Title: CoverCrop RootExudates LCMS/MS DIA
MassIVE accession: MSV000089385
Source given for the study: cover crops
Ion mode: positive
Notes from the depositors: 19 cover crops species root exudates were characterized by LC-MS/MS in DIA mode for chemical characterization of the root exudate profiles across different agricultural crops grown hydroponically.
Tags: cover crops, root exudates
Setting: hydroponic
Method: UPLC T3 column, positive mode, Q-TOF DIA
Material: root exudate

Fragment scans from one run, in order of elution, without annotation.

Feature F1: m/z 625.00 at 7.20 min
strong (>30%): 214.2534 286.2534 331.1527 353.1578
medium (5-30%): 84.9601 91.0549 201.0471 215.2567 240.2329 254.1912 266.1906 268.2061 270.2216 272.2378 274.2554 279.0941 280.2061 282.2224 284.2378 287.2574 296.2382 298.2541 311.1482 333.2041 335.2205 349.1978 415.1790 557.3012

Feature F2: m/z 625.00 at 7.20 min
strong (>30%): 214.2536 286.2533 331.1528
medium (5-30%): 84.9600 201.0470 215.2560 240.2329 266.1898 268.2063 271.1890 272.2389 274.2550 279.0942 280.2065 282.2210 284.2375 287.2582 296.2378 298.2532 311.1470 332.1558 333.2044 335.2198 349.1939 353.1567 415.1789 513.2675 557.3024

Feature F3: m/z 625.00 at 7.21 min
strong (>30%): 214.2536 286.2534 298.2535 331.1523 513.2679
medium (5-30%): 84.9599 91.0544 201.0469 215.2573 240.2328 266.1902 268.2064 270.2215 272.2379 279.0940 280.2070 282.2222 284.2381 287.2564 296.2373 311.1480 333.2045 335.2194 349.1940 353.1574 425.1768 514.2732 557.3016

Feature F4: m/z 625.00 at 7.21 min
strong (>30%): 84.9600 214.2535 286.2535 298.2532 331.1522 513.2676
medium (5-30%): 91.0545 201.0467 215.2578 254.1907 266.1904 268.2068 272.2377 274.2545 279.0937 280.2066 282.2216 284.2381 287.2570 296.2378 301.1885 333.2064 335.2199 349.1972 353.1563 425.1794 514.2709 557.2955

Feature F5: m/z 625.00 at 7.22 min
strong (>30%): 214.2531 286.2531 298.2531 513.2675
medium (5-30%): 84.9599 91.0546 105.0712 201.0469 254.1904 262.1601 266.1906 268.2069 270.2211 272.2378 279.0938 280.2060 282.2225 284.2383 287.2566 296.2386 299.2580 301.1892 331.1519 333.2056 335.2188 425.1770 514.2714 557.2980

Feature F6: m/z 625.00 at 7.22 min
strong (>30%): 84.9599 286.2543 298.2544 301.1898 513.2687
medium (5-30%): 77.0389 81.0707 91.0547 93.0703 95.0853 97.9700 100.0770 201.0473 214.2535 254.1921 266.1917 268.2068 279.0938 280.2066 282.2233 284.2386 299.1839 331.1528 333.2056 335.2217 347.1842 354.2056 514.2731

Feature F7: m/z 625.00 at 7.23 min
strong (>30%): 286.2533 298.2533 301.1894 513.2679
medium (5-30%): 84.9599 91.0552 115.0531 145.0647 201.0474 214.2536 236.1446 254.1910 266.1915 268.2067 272.2378 274.2555 279.0940 280.2068 282.2234 284.2383 299.1837 302.1929 333.2040 335.2192 347.1841 349.1979 354.2047 514.2714

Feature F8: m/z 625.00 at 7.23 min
strong (>30%): 286.2531 298.2531 299.1839 301.1891 354.2052 513.2679
medium (5-30%): 84.9602 91.0545 105.0703 115.0530 145.0656 201.0468 236.1428 254.1910 266.1911 268.2062 274.2550 279.0944 280.2068 282.2233 284.2380 294.2216 302.1923 333.2041 347.1839 355.2083 514.2719 579.3093

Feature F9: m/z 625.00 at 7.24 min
strong (>30%): 145.0651 286.2534 299.1837 301.1888 354.2041
medium (5-30%): 84.9600 91.0545 115.0538 172.1705 201.0466 236.1434 254.1907 266.1911 268.2067 279.0945 280.2065 282.2225 284.2381 298.2536 300.1862 302.1927 333.2048 335.2191 347.1823 355.2079 358.2281 513.2674 579.3089

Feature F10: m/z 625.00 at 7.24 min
strong (>30%): 145.0650 286.2535 299.1833 301.1893 354.2047
medium (5-30%): 84.9602 91.0547 115.0545 133.0646 172.1703 201.0467 236.1434 254.1911 266.1919 268.2067 279.0938 280.2064 282.2222 284.2375 298.2534 300.1886 302.1923 333.2052 347.1841 355.2074 358.2281 513.2679 579.3116

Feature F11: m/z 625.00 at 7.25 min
strong (>30%): 145.0648 286.2534 299.1831 301.1891 354.2041 358.2277
medium (5-30%): 84.9603 91.0545 115.0540 172.1698 201.0474 228.2690 236.1446 254.1909 266.1918 268.2068 274.2543 279.0938 280.2065 282.2209 284.2377 298.2534 300.1864 333.2042 347.1837 355.2075 359.2327 579.3120

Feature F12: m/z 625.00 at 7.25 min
strong (>30%): 145.0652 172.1703 286.2533 298.2535 299.1834 354.2044 358.2277
medium (5-30%): 84.9603 91.0544 201.0468 228.2693 236.1431 254.1911 262.1596 266.1911 268.2056 274.2541 279.0940 280.2063 282.2222 284.2377 294.2227 300.2685 301.1889 333.2052 355.2075 359.2312 579.3135
